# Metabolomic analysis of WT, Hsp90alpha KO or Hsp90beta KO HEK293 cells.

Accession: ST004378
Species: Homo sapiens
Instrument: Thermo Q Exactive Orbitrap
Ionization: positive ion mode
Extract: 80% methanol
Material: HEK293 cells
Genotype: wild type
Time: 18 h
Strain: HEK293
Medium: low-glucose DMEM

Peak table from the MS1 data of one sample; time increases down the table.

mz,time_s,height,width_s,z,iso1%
305.172,699,3.8e4,25,-,-
203.052,700,2.7e5,11,-,-
324.045,700,2.1e5,12,-,-
449.116,700,1.6e5,11,-,-
410.140,700,1.3e5,10,-,-
210.107,700,1.1e5,13,-,-
132.065,700,1.0e5,47,-,-
302.063,700,9.5e4,14,-,-
631.128,700,8.3e4,7,-,-
260.196,700,6.4e4,8,-,-
97.040,700,5.7e4,49,-,-
97.076,700,5.3e4,32,-,-
412.146,700,4.7e4,5,-,-
159.076,700,4.4e4,35,-,-
150.055,700,4.3e4,30,-,-
373.322,700,4.0e4,25,-,-
540.161,700,3.7e4,6,-,-
200.023,700,3.6e4,37,-,-
105.042,701,3.1e5,23,-,-
234.076,701,2.3e5,18,-,-
244.079,701,2.1e5,12,-,-
337.123,701,1.3e5,10,-,-
468.135,701,8.7e4,7,-,-
366.070,701,6.8e4,12,-,-
222.144,701,6.6e4,8,-,-
288.138,701,5.9e4,14,-,-
251.114,701,5.5e4,10,-,-
219.134,701,4.6e4,8,-,-
301.043,701,4.5e4,7,-,-
187.108,701,4.5e4,16,-,-
228.232,701,3.7e4,25,-,-
102.131,701,3.6e4,7,-,-
172.097,701,3.5e4,22,-,-
345.084,701,3.4e4,24,-,-
249.054,701,3.1e4,7,-,-
142.050,701,3.0e4,22,-,-
263.087,702,3.6e5,12,1,13
498.146,702,2.8e5,12,-,-
395.118,702,1.6e5,11,-,-
228.027,702,1.3e5,8,-,-
287.076,702,7.2e4,10,-,-
320.065,702,6.8e4,16,-,-
140.002,702,6.2e4,43,-,-
207.088,702,5.3e4,44,-,-
198.097,702,5.1e4,14,-,-
299.126,702,5.0e4,17,-,-
121.069,702,4.7e4,22,-,-
234.035,702,3.8e4,7,-,-
659.229,702,3.6e4,10,-,-
120.056,702,3.6e4,31,-,-
205.118,702,3.0e4,6,-,-
492.125,703,1.4e5,13,-,-
151.086,703,5.8e4,30,-,-
168.096,703,5.2e4,23,-,-
333.177,703,5.1e4,11,-,-
178.071,703,4.8e4,17,-,-
464.235,703,4.4e4,12,-,-
261.155,703,3.2e4,8,-,-
100.039,703,3.1e4,14,-,-
290.145,704,3.6e5,12,1,10
338.115,704,2.7e5,10,-,-
315.129,704,2.3e5,16,-,-
300.129,704,8.6e4,12,-,-
152.037,704,5.2e4,8,-,-
280.112,704,4.3e4,12,-,-
297.119,704,4.0e4,10,-,-
521.181,704,3.9e4,5,-,-
207.159,704,3.5e4,11,-,-
146.154,704,3.0e4,10,-,-
199.108,704,3.0e4,18,-,-
292.102,706,3.7e5,14,1,15
261.051,706,1.5e5,12,-,-
332.095,706,1.3e5,10,-,-
241.049,706,7.7e4,34,-,-
231.041,706,4.6e4,7,-,-
444.118,706,4.3e4,6,-,-
157.074,706,4.1e4,28,-,-
263.061,706,4.0e4,16,-,-
102.131,706,4.0e4,8,-,-
325.092,706,3.8e4,8,-,-
169.058,706,3.7e4,7,-,-
146.165,706,3.3e4,6,-,-
169.097,706,3.2e4,19,-,-
150.091,706,3.2e4,19,-,-
153.102,706,2.8e4,10,-,-
222.055,707,2.4e5,54,-,-
262.139,707,2.0e5,13,-,-
428.122,707,1.1e5,8,-,-
524.131,707,8.6e4,10,-,-
267.038,707,8.4e4,8,-,-
329.159,707,3.0e4,6,-,-
170.117,707,2.8e4,6,-,-
260.053,708,2.3e5,12,-,-
142.026,708,1.9e5,16,-,-
235.092,708,1.8e5,32,-,-
406.140,708,1.8e5,10,-,-
261.030,708,1.6e5,8,-,-
258.108,708,9.5e4,12,-,-
390.198,708,6.7e4,18,-,-
381.078,708,6.6e4,7,-,-
